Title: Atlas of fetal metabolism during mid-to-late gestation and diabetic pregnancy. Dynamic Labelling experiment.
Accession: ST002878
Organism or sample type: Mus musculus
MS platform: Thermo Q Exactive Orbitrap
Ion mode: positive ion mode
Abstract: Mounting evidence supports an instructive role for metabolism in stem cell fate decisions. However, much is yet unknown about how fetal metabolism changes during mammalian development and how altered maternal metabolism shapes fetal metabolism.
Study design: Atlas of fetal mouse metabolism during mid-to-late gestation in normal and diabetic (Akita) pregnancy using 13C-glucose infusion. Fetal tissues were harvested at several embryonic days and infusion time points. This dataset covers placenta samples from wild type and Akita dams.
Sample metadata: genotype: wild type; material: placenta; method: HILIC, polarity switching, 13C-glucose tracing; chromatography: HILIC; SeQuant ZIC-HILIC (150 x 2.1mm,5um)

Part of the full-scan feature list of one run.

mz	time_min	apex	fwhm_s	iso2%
126.0547	20.33	3.9e3	52	-
227.2005	20.33	3.7e3	173	-
297.9594	20.39	2.3e4	477	-
250.9937	20.39	1.1e4	206	-
810.7384	20.39	4.7e3	177	-
571.9502	20.39	4.1e3	52	-
238.9345	20.39	3.8e3	118	-
197.0167	20.44	5.3e4	361	-
216.9531	20.44	8.9e3	223	-
316.9119	20.44	5.2e3	308	-
612.8164	20.44	4.9e3	377	-
99.0807	20.44	3.9e3	359	-
224.1271	20.44	3.7e3	69	-
344.8860	20.44	3.4e3	33	-
136.0214	20.49	4.8e4	49	-
352.9203	20.49	3.0e4	451	-
274.9933	20.49	1.6e4	374	-
212.0775	20.49	1.4e4	144	-
545.9970	20.49	7.8e3	347	-
277.9568	20.49	7.3e3	216	-
198.9999	20.49	3.9e3	226	-
244.9449	20.49	3.1e3	56	-
191.1637	20.49	3.1e3	29	-
120.1019	20.55	3.4e4	55	-
156.1381	20.55	4.5e3	445	-
290.9172	20.55	3.9e3	183	-
103.0868	20.55	2.7e3	26	-
256.9330	20.60	1.3e4	414	-
112.0756	20.60	7.4e3	29	-
536.1632	20.60	6.6e3	669	-
394.8889	20.60	5.4e3	328	-
687.9241	20.60	5.3e3	229	-
268.1033	20.60	4.3e3	563	-
476.8363	20.60	3.8e3	259	-
334.9600	20.60	3.5e3	26	-
378.8862	20.60	2.8e3	26	-
179.9901	20.66	1.8e4	370	-
318.9379	20.66	4.9e3	533	-
167.1427	20.66	4.2e3	36	-
179.1062	20.66	4.1e3	75	-
393.9047	20.66	3.7e3	111	-
350.0505	20.66	3.5e3	134	-
181.1583	20.66	3.4e3	39	-
388.2531	20.66	3.1e3	26	-
155.9900	20.71	2.3e4	285	-
156.9866	20.71	1.4e4	252	-
252.0482	20.71	1.2e4	493	-
121.0269	20.71	5.2e3	295	-
146.0810	20.71	4.9e3	533	-
199.0959	20.71	3.6e3	95	-
227.1389	20.71	3.5e3	42	-
201.1119	20.71	3.1e3	62	-
261.1589	20.71	3.0e3	43	-
199.1325	20.71	2.9e3	49	-
256.9831	20.77	1.6e4	364	-
251.0539	20.77	1.2e4	473	-
450.0094	20.77	8.1e3	344	-
178.9859	20.77	4.3e3	362	-
153.0656	20.77	4.2e3	327	-
102.0132	20.82	8.2e4	30	-
452.8793	20.82	1.2e4	474	-
494.8478	20.82	1.1e4	334	-
294.9302	20.82	8.0e3	291	-
156.9741	20.82	6.8e3	301	-
141.0656	20.82	5.8e3	278	-
236.0809	20.82	5.7e3	23	-
276.9324	20.82	3.8e3	33	-
174.0132	20.82	3.8e3	20	-
97.0763	20.82	3.8e3	30	-
240.1222	20.82	3.1e3	26	-
115.0867	20.82	2.9e3	59	-
376.8900	20.82	2.9e3	39	-
194.0979	20.88	6.7e3	477	-
212.1202	20.88	4.1e3	23	-
148.0601	20.88	3.5e3	26	-
461.1369	20.88	3.1e3	36	-
141.0544	20.88	3.1e3	46	-
234.9510	20.93	6.9e3	334	-
340.9148	20.93	3.9e3	177	-
313.9328	20.93	3.0e3	46	-
354.9177	20.93	2.5e3	23	-
216.0947	20.99	4.5e3	242	-
253.1791	20.99	4.0e3	115	-
182.1173	20.99	3.7e3	131	-
279.1004	20.99	3.2e3	39	-
278.9404	21.04	6.0e3	338	-
366.8681	21.04	4.0e3	46	-
200.9383	21.04	3.7e3	40	-
223.1684	21.04	3.7e3	124	-
150.0912	21.04	2.6e3	33	-
148.0966	21.10	3.8e3	72	-
229.1432	21.10	3.4e3	20	-
210.1127	21.10	3.3e3	20	-
209.1284	21.10	3.3e3	46	-
193.1220	21.10	2.7e3	13	-
112.0756	21.15	7.8e3	30	-
372.0322	21.15	5.2e3	275	-
149.0958	21.15	3.7e3	56	-
139.0864	21.15	3.6e3	26	-
167.0701	21.15	3.3e3	30	-
313.9412	21.15	3.0e3	26	-
212.1290	21.21	8.2e3	50	-
94.0655	21.21	5.5e3	777	-
198.1234	21.21	5.0e3	553	-
213.1839	21.21	3.6e3	125	-
354.9088	21.21	3.2e3	20	-
471.8820	21.21	2.9e3	26	-
656.2505	21.26	8.8e3	147	-
400.8815	21.26	8.1e3	500	-
212.0591	21.26	7.3e3	33	-
242.1575	21.26	6.8e3	327	-
231.1336	21.26	4.0e3	118	-
452.3200	21.26	3.8e3	115	-
202.1070	21.26	3.4e3	30	-
174.0132	21.26	3.4e3	36	-
158.0268	21.26	3.1e3	30	-
171.1202	21.26	2.5e3	20	-
334.9096	21.32	6.9e3	361	-
204.1225	21.32	4.2e3	82	-
87.0445	21.32	4.2e3	288	-
175.0002	21.32	3.6e3	88	-
219.9824	21.37	2.1e4	447	-
174.9846	21.37	9.9e3	262	-
240.1223	21.37	4.3e3	72	-
335.9439	21.37	3.3e3	43	-
166.0859	21.37	3.2e3	46	-
120.0557	21.37	2.7e3	20	-
174.0006	21.43	6.1e4	360	-
445.1636	21.43	3.5e4	219	-
78.0135	21.43	1.2e4	252	-
234.9668	21.43	6.8e3	209	-
212.1209	21.43	4.8e3	72	-
264.1586	21.43	4.3e3	141	-
95.0399	21.43	4.1e3	53	-
191.1637	21.43	3.2e3	33	-
212.1030	21.48	5.4e4	229	-
136.0214	21.48	4.8e4	33	-
196.9667	21.48	2.9e4	427	-
416.8709	21.48	9.6e3	354	-
199.9801	21.48	9.1e3	245	-
275.9429	21.48	7.6e3	374	-
195.9824	21.48	5.9e3	288	-
276.9403	21.48	5.1e3	354	-
126.0548	21.48	4.4e3	52	-
222.9456	21.48	3.4e3	46	-
184.0965	21.48	3.4e3	76	-
159.0649	21.48	3.3e3	20	-
271.2257	21.48	3.3e3	23	-
145.0186	21.54	5.7e4	111	-
178.9686	21.54	1.0e4	304	-
124.0968	21.54	5.1e3	443	-
212.0691	21.54	4.6e3	20	-
567.9786	21.54	4.2e3	105	-
262.1429	21.54	3.9e3	59	-
188.1282	21.54	3.8e3	180	-
285.1799	21.54	3.8e3	98	-
224.1270	21.54	3.4e3	49	-
388.2527	21.54	3.0e3	42	-
200.1841	21.54	2.9e3	42	-
212.1053	21.59	7.3e4	430	-
446.1665	21.59	6.3e3	209	-
156.9900	21.59	4.4e3	157	-
344.2269	21.59	4.3e3	36	-
423.1815	21.65	1.4e4	164	-
234.0889	21.65	6.3e3	79	-
261.1589	21.65	3.6e3	30	-
237.0760	21.65	2.8e3	23	-
122.0028	21.70	8.8e3	219	-
585.9890	21.70	7.6e3	265	-
234.1846	21.70	3.7e3	42	-
276.9326	21.70	3.4e3	29	-
145.0968	21.70	3.1e3	33	-
120.1019	21.76	4.6e4	138	-
241.1539	21.76	4.4e4	540	-
196.0803	21.76	1.5e4	368	-
212.1174	21.76	6.9e3	193	-
80.0250	21.76	6.8e3	530	-
148.0966	21.76	4.5e3	75	-
445.1186	21.76	4.5e3	101	-
315.9281	21.76	4.2e3	219	-
240.1702	21.76	4.0e3	82	-
140.0816	21.76	3.3e3	79	-
198.9963	21.76	3.0e3	49	-
102.0132	21.81	7.8e4	32	-
212.1083	21.81	2.7e4	357	-
212.0780	21.81	1.4e4	101	-
156.0025	21.81	7.3e3	219	-
209.1539	21.81	4.1e3	137	-
516.8293	21.81	4.0e3	26	-
452.3202	21.81	3.9e3	20	-
124.1120	21.81	3.9e3	36	-
235.0747	21.81	3.7e3	62	-
393.9051	21.81	3.5e3	33	-
229.1431	21.81	3.4e3	39	-
196.0966	21.81	3.2e3	56	-
220.9243	21.81	2.9e3	16	-
163.0291	21.86	3.6e4	341	-
100.0396	21.86	6.4e3	423	-
353.9202	21.86	4.1e3	39	-
254.0628	21.92	1.1e4	347	-
